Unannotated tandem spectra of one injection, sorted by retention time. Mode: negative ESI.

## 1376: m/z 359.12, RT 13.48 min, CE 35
'341.18': 58
'331.21': 53
'330.16': 12
'329.29': 14
'328.48': 18
'323.37': 61
'322.34': 26
'317.36': 16
'316.12': 17
'315.14': 100
'313.12': 24
'299.08': 42
'298.18': 34
'296.08': 14
'287.18': 18
'284.98': 19
'273.06': 21
'269.07': 50
'261.82': 20
'259.38': 17
'256.07': 26
'254.97': 23
'249.31': 12
'233.01': 12
'224.31': 13
'216.00': 15
'206.34': 15
'204.17': 34
'198.03': 18
'196.98': 38
'189.91': 13
'180.20': 15
'178.98': 14
'159.23': 11
'150.96': 18
'123.14': 18

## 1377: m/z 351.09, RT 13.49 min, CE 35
'305.08': 100

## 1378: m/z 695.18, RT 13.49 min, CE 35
'677.46': 29
'676.35': 15
'665.38': 3
'651.39': 14
'635.37': 11
'633.68': 3
'632.94': 4
'605.43': 100
'604.28': 4
'597.29': 4
'593.37': 6
'575.32': 15
'561.28': 10
'533.34': 92
'532.24': 6
'531.31': 6
'527.13': 12
'516.29': 4
'515.15': 15
'503.38': 3
'489.43': 12
'473.31': 3
'443.20': 3
'411.25': 4
'354.20': 3
'353.16': 17
'288.30': 16

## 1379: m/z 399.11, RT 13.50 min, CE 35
'381.29': 100
'380.67': 9
'371.37': 45
'369.34': 33
'363.10': 12
'357.53': 21
'355.15': 33
'353.49': 20
'339.28': 12
'337.30': 26
'336.41': 11
'323.06': 51
'322.35': 9
'315.39': 15
'310.30': 34
'309.32': 30
'308.35': 55
'303.09': 7
'297.03': 24
'293.41': 14
'291.60': 25
'287.22': 7
'271.19': 17
'267.05': 9
'262.88': 6
'252.22': 8
'249.09': 35
'239.01': 19
'237.18': 26
'235.07': 15
'230.87': 18
'215.31': 16
'201.06': 29
'185.22': 9
'149.08': 9
'140.98': 29

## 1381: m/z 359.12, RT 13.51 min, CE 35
'344.39': 12
'342.28': 9
'341.42': 22
'340.77': 46
'331.15': 37
'329.11': 27
'323.16': 100
'321.21': 10
'316.19': 23
'315.25': 39
'312.33': 17
'311.20': 32
'303.24': 28
'300.97': 29
'299.14': 20
'298.15': 81
'292.36': 11
'287.14': 17
'281.12': 15
'273.03': 13
'270.92': 21
'269.23': 17
'262.19': 9
'244.04': 10
'243.06': 12
'239.05': 15
'233.00': 11
'204.94': 16
'202.16': 21
'196.72': 12
'196.00': 22
'191.28': 10
'180.10': 20
'179.09': 15
'176.75': 14
'151.18': 14

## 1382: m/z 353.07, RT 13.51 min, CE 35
'335.22': 5
'325.22': 6
'323.53': 5
'309.23': 6
'307.21': 47
'306.10': 36
'305.12': 5
'293.09': 4
'264.94': 4
'263.02': 9
'247.02': 3
'191.06': 21
'178.98': 4
'172.91': 100
'110.94': 59

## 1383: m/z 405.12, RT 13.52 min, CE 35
'388.04': 11
'387.22': 88
'369.05': 34
'363.14': 37
'362.28': 22
'361.03': 27
'360.14': 9
'358.94': 37
'345.24': 44
'343.16': 37
'341.16': 32
'334.95': 11
'330.89': 10
'326.98': 17
'325.09': 22
'315.06': 100
'300.27': 14
'295.20': 19
'290.16': 36
'289.30': 34
'281.45': 11
'275.37': 29
'271.29': 19
'267.05': 9
'256.40': 16
'252.15': 16
'251.06': 10
'243.06': 33
'238.24': 18
'225.04': 71
'199.74': 14
'197.25': 9
'192.21': 36
'188.86': 17
'131.91': 10
'127.77': 30

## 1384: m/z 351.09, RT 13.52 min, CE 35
'305.04': 100

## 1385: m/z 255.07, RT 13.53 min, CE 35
'179.03': 100
'161.01': 4
'143.04': 4
'74.87': 13

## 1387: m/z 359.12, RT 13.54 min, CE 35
'345.27': 21
'344.21': 14
'341.30': 31
'340.56': 12
'332.11': 15
'330.86': 4
'329.22': 19
'323.31': 100
'315.38': 28
'314.41': 17
'301.21': 6
'299.37': 9
'298.43': 9
'297.73': 7
'286.83': 6
'285.94': 6
'285.15': 7
'269.19': 10
'263.07': 7
'259.93': 14
'259.17': 4
'255.15': 25
'252.07': 6
'247.92': 5
'237.14': 14
'231.07': 4
'218.16': 6
'215.24': 6
'206.12': 5
'199.00': 9
'197.03': 15
'181.13': 11
'173.05': 5
'167.01': 7
'164.90': 5
'113.17': 8

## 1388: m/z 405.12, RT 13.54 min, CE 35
'387.03': 53
'377.13': 45
'361.09': 41
'359.26': 10
'334.98': 9
'333.17': 9
'327.30': 23
'322.45': 100
'317.04': 30
'315.49': 40
'310.18': 9
'305.24': 22
'301.17': 13
'297.92': 9
'291.30': 13
'290.30': 18
'288.26': 14
'283.25': 26
'281.40': 20
'279.11': 64
'271.96': 14
'268.94': 12
'255.13': 34
'253.33': 13
'248.87': 16
'245.18': 43
'243.28': 8
'228.21': 33
'226.68': 9
'225.00': 55
'217.04': 21
'215.14': 38
'197.02': 19
'191.04': 41
'153.21': 7
'151.03': 35

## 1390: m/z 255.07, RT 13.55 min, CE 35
'178.99': 100
'160.92': 4
'74.92': 16

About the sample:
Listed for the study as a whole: food metagenome, blank sample
MS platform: LTQ-FT (Thermo Fisher Scientific)
Sample: organism: food metagenome; food: Honey
Dataset: Untargeted metabolome analysis of foods using LC-MS (1)
